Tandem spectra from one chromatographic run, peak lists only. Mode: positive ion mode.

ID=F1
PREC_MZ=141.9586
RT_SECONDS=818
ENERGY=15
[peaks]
100.7420,47.36;100.9565,100.00;102.9554,50.00;118.9643,68.41;135.2458,39.48

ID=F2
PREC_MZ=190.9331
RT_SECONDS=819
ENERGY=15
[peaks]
100.0937,33.33;105.9626,27.44;111.9655,82.37;116.9483,100.00;135.8918,31.37;151.0539,29.42
156.0658,84.33

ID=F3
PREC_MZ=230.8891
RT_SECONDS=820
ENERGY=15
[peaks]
111.0185,10.69;119.8791,22.64;132.9034,100.00;133.9764,11.07;148.9088,14.47;148.9168,11.95
149.9108,11.95;150.9146,50.29;151.8636,10.69;170.9129,22.64;171.8589,16.36;171.9413,12.57
173.9326,25.78;175.9196,26.42;190.9673,29.57;191.9386,11.95;212.0137,13.21;218.8151,11.95

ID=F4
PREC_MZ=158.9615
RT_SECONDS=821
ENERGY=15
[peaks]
106.0417,32.76;109.0820,60.35;112.9552,39.65;116.9735,34.47;142.0451,44.82;146.9398,100.00
149.9536,34.47;155.9900,27.59

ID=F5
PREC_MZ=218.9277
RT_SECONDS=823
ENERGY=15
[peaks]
105.0591,40.58;108.9602,30.62;114.9588,85.69;117.9502,38.77;118.9189,100.00;128.8728,51.03
130.9316,28.56;140.9624,28.56;143.0717,34.69;161.9701,44.90;192.8671,30.62

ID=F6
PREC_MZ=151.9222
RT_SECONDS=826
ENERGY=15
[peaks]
108.9612,12.65;113.9658,100.00;114.0023,12.04

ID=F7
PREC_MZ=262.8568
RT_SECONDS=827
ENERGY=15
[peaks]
123.0446,13.09;130.9103,13.49;132.9044,67.29;133.9112,100.00;138.8852,22.42;140.1579,10.28
150.9132,28.03;151.9215,92.14;152.9092,12.15;152.9174,11.21;153.9104,10.75;169.9345,12.62
173.8727,15.42;178.9092,19.63;184.8807,12.62;186.8876,14.95;189.8705,13.09;203.8610,21.03

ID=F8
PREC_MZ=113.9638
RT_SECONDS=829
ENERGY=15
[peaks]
100.6240,83.33;109.3333,100.00;109.7622,100.00

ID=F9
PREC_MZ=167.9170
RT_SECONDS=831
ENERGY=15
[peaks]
104.0111,44.12;112.9544,100.00;115.0545,25.00

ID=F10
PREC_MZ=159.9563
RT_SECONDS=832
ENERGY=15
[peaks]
109.9500,55.81;118.0654,100.00;119.0606,53.47;126.9079,39.53;145.9434,60.45;156.1256,55.81

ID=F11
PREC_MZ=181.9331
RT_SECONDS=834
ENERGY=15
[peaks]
103.0075,63.62;125.0329,57.57;132.9032,59.72;138.9585,42.43;149.0018,100.00

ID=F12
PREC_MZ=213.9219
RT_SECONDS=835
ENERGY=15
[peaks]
100.9293,38.43;100.9337,46.07;101.9411,76.17;131.9527,100.00;132.9849,40.48;133.9021,50.00
135.9236,42.85

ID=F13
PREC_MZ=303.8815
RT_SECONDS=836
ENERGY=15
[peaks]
111.8707,14.69;112.9018,11.23;128.8714,100.00;131.8799,12.99;144.8669,15.15;162.8783,15.59
172.8608,82.57;173.8704,32.03;190.8699,18.18;206.8183,14.28;207.8783,28.15;208.8209,12.12
212.8349,13.85;217.8578,23.80;227.8841,17.11;227.8889,12.34;245.8917,19.48;256.2157,16.02

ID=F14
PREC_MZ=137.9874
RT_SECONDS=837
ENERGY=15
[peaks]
100.9275,45.46;101.2875,42.41;108.0197,54.54;112.7045,42.41;117.9662,57.57;120.6064,78.76
131.7117,100.00

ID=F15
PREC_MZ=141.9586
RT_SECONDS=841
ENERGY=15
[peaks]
100.9688,87.50;103.0587,100.00

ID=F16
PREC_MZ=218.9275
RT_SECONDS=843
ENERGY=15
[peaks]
114.9377,44.65;114.9551,35.72;118.0575,26.78;118.9222,26.78;120.9522,37.50;128.0637,26.78
130.8978,26.78;133.9130,96.44;136.9341,75.29;145.9501,44.65;160.0751,100.00;163.0342,30.35
165.1777,33.94;189.0686,37.50;207.0304,28.56;207.8755,35.72;207.9558,28.56;209.8717,28.56

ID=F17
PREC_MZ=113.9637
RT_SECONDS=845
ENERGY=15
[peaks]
100.5544,60.99;102.7265,46.34;112.1785,100.00

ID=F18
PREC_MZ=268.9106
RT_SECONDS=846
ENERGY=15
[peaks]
128.8717,18.75;133.9081,22.66;135.8703,18.63;148.9229,100.00;149.9035,16.66;164.9225,22.91
166.8634,16.66;166.9297,26.05;167.9145,22.91;168.8667,34.38;169.8693,18.75;172.8643,35.42
173.9185,15.62;179.8109,18.75;190.8725,19.79;227.0967,48.95;228.8880,17.71;251.1920,19.79

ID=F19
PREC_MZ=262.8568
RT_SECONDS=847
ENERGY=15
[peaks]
120.8852,14.54;132.9049,72.36;133.9113,100.00;133.9259,19.49;134.9098,57.81;150.9161,13.23
151.9139,17.41;151.9215,38.99;153.9217,15.32;159.9282,14.62;163.9779,18.80;179.2267,16.02
209.8745,15.32;221.8343,15.32;222.8120,13.23;223.8995,17.41;253.0842,14.62;253.8269,20.19

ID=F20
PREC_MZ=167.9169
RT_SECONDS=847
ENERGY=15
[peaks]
101.4593,41.87;112.9556,100.00;117.7498,34.89;130.9680,65.14

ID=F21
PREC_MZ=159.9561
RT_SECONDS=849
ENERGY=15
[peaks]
100.9305,32.01;104.0469,100.00;124.9215,52.00;136.8655,30.00;148.1593,32.01;152.9155,32.01

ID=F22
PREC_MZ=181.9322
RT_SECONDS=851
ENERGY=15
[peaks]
100.9295,71.88;100.9556,59.38;110.9631,50.00;113.9632,78.12;126.0904,100.00;130.9080,75.00
142.0649,43.75;150.9376,61.38

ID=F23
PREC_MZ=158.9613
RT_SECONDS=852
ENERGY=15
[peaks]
108.2138,81.40;115.4591,93.02;119.0058,100.00;124.6155,34.89;140.8812,34.89;156.1208,46.51

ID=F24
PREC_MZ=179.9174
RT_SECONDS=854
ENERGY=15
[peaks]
137.1428,31.25;141.9593,49.34;161.0951,31.25;163.0627,100.00;176.9001,60.40

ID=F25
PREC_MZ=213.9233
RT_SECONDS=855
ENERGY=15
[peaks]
114.9676,22.58;132.9034,28.56;133.9106,36.65;140.9352,100.00;149.9082,50.00;150.9161,30.03
158.9735,53.22;187.8571,35.47;206.8184,25.81

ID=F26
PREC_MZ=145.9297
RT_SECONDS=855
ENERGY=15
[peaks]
104.0527,78.96;104.1793,100.00

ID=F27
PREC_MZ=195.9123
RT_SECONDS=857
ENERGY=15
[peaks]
111.9252,79.98;113.9635,60.01;120.9524,73.88;131.9026,51.42;134.1536,64.70;136.8931,54.30
138.9631,74.27;140.9602,77.15;142.9690,62.84;158.8830,42.85;181.1796,54.30;182.1512,65.72
183.8247,45.70;191.0231,100.00

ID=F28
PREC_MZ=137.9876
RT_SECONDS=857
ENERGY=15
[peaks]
124.1094,100.00;127.0392,59.72

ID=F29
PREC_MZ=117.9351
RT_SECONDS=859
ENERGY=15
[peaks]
118.0864,100.00

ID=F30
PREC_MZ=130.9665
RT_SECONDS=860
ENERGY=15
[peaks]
123.3680,85.69;123.3959,66.65;126.1288,100.00

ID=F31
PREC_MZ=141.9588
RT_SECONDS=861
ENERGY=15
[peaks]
100.9579,61.04;124.0721,57.91;128.0628,61.13;135.9492,100.00

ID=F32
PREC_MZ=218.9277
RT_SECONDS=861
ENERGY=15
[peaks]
118.9187,87.89;118.9221,100.00;132.0800,28.81;132.9034,35.67;155.9512,19.20;159.9532,24.69
178.0451,35.67

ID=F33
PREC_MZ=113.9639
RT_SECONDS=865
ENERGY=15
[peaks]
102.7022,75.00;106.7829,100.00;111.0825,46.88

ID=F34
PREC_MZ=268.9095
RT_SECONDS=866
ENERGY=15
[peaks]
113.9615,36.06;132.9037,52.44;134.8838,37.70;134.8936,32.25;148.9101,27.88;148.9257,68.85
149.9055,76.81;149.9104,45.53;166.9341,67.82;167.8844,34.42;183.8827,42.63;185.8777,67.24
210.8772,100.00;212.8684,42.63;212.8833,36.06;213.2040,26.22;230.8834,32.79;253.2753,39.36

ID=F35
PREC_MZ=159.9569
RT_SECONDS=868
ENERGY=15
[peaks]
102.9372,100.00;116.0289,74.27;117.1159,87.86;137.0736,42.84;137.8944,42.84;141.8877,45.71
145.9898,100.00;149.1428,88.59;154.8531,62.86

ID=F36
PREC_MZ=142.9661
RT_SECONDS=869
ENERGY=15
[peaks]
109.3204,55.57;114.0904,100.00

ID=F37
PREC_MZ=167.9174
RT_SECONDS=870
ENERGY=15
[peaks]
101.9363,100.00;113.1807,93.75

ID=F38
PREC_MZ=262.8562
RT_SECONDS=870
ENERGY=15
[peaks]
108.0196,10.80;116.9096,11.36;126.9507,8.52;130.9083,8.52;132.9050,47.07;133.9131,100.00
134.9076,11.36;150.9149,10.80;151.9218,48.14;151.9269,24.10;152.9202,15.34;168.9219,18.75
179.9362,13.64;188.8934,12.50;192.8676,11.36;193.1148,13.64;220.9168,17.61;222.8704,15.91

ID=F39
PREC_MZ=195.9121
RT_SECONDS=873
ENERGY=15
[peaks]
113.9864,71.88;119.0181,68.75;127.8289,78.12;136.9345,100.00;138.0706,50.00;171.9650,90.62
179.9282,68.75;180.8207,96.88

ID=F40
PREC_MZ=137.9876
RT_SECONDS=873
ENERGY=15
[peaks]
100.9469,100.00

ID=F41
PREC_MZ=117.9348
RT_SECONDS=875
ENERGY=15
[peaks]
118.0838,100.00

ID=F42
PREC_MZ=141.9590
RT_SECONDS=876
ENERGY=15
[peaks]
104.1294,92.87;108.8637,100.00;133.5087,49.29;135.1234,52.39

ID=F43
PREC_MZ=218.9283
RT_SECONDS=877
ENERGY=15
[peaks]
114.9582,23.19;116.0652,100.00;118.9192,86.96;130.9223,72.46;136.9322,47.83;141.0156,27.54
150.9687,24.63;151.0973,34.79;167.0849,43.48;193.1294,24.63;202.9214,20.29;214.8555,24.63

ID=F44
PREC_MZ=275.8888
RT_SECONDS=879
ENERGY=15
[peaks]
107.1098,32.18;128.8710,44.36;132.9028,38.72;133.9046,21.78;133.9136,100.00;145.0625,27.42
145.1289,29.03;150.9085,46.78;167.9169,34.67;171.0356,22.58;173.8656,31.37;177.9024,24.72
182.9283,28.22;183.0076,21.78;185.0523,29.03;201.0466,80.66;204.8291,29.03;237.9791,32.25

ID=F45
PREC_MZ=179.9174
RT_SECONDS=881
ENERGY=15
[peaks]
105.0333,42.43;142.4281,100.00;163.0632,66.65;172.8687,72.71

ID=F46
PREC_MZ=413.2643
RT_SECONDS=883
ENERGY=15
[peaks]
170.9026,24.69;191.8480,23.46;230.8449,28.39;232.9173,20.98;247.8336,34.57;247.8428,54.30
248.8340,27.15;249.8343,60.50;256.8528,23.46;264.8079,38.28;265.8337,45.68;267.8402,22.22
288.7829,37.04;294.8534,22.22;299.9514,20.98;309.7870,23.46;345.7717,100.00;354.8529,44.43

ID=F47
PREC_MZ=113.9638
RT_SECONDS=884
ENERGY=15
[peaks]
101.3084,29.03;101.5710,30.64;108.7284,100.00

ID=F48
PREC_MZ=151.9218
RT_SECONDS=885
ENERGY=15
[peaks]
113.9612,100.00

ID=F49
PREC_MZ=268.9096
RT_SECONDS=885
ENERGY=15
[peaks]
120.1054,33.96;142.0791,48.83;150.9140,100.00;151.0067,32.79;160.8887,50.83;163.0504,67.24
169.9175,80.32;178.8085,59.03;192.8676,43.38;202.8399,60.64;208.8537,36.06;210.8800,57.37
212.8321,37.70;216.8725,96.73;225.8272,36.06;225.8854,37.70;226.9254,37.70;254.9125,37.70

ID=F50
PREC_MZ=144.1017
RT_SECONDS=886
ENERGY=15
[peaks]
116.1905,19.15;124.5180,25.54;144.0999,100.00

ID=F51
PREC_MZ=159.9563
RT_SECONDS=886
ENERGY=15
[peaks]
103.9132,93.75;132.9679,100.00;151.9626,59.38

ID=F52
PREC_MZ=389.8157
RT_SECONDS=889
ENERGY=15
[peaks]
121.0293,47.95;149.0189,20.83;149.0238,65.28;206.8237,18.18;248.8327,31.64;257.8465,31.64
286.7820,73.73;286.7914,96.68;293.7998,26.54;294.6831,27.54;303.7908,22.45;304.7982,100.00
309.7964,19.38;317.6664,21.42;330.8033,26.54;362.7845,55.08;363.3593,40.82;378.4111,55.08

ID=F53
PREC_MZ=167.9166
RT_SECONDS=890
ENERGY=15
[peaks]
124.0534,100.00

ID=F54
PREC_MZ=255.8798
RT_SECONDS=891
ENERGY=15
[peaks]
128.8727,22.27;131.9188,21.09;132.9034,100.00;132.9083,52.44;133.9005,25.49;146.9738,21.81
150.9159,53.91;153.9245,26.95;160.0139,32.74;165.0091,24.61;166.9349,55.08;168.9191,49.22
176.8979,22.27;195.9106,63.28;198.9274,42.19;208.8718,26.95;216.9427,32.81;220.8839,44.53

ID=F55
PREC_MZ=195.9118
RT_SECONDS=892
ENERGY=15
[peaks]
108.0687,51.22;117.9365,41.46;118.9186,95.12;133.9131,58.25;134.0471,99.90;136.9306,100.00
138.9350,43.90;138.9547,36.60;140.0130,43.90;152.0636,46.34;156.9738,39.01;157.9614,56.10
160.1299,39.01;170.0943,34.16;176.9676,60.99

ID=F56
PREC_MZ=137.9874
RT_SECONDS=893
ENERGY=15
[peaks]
124.7046,100.00;125.0791,48.75

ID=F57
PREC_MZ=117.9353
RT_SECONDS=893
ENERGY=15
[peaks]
110.7134,94.24;112.9576,100.00

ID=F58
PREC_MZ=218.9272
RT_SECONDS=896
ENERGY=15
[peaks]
107.0860,61.13;118.9206,41.67;120.0670,63.18;128.0611,100.00;133.9105,50.00;134.8920,41.67
134.9597,69.43;136.9307,50.00;149.9068,44.43;161.9801,75.00;163.2056,80.57;165.1835,69.43
168.0690,52.78;171.8956,47.22;177.0459,52.78;178.0421,52.64;194.9497,77.78;213.9916,63.87

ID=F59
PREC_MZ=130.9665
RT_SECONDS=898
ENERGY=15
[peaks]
124.9647,100.00

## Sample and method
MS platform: Waters SYNAPT G2-S
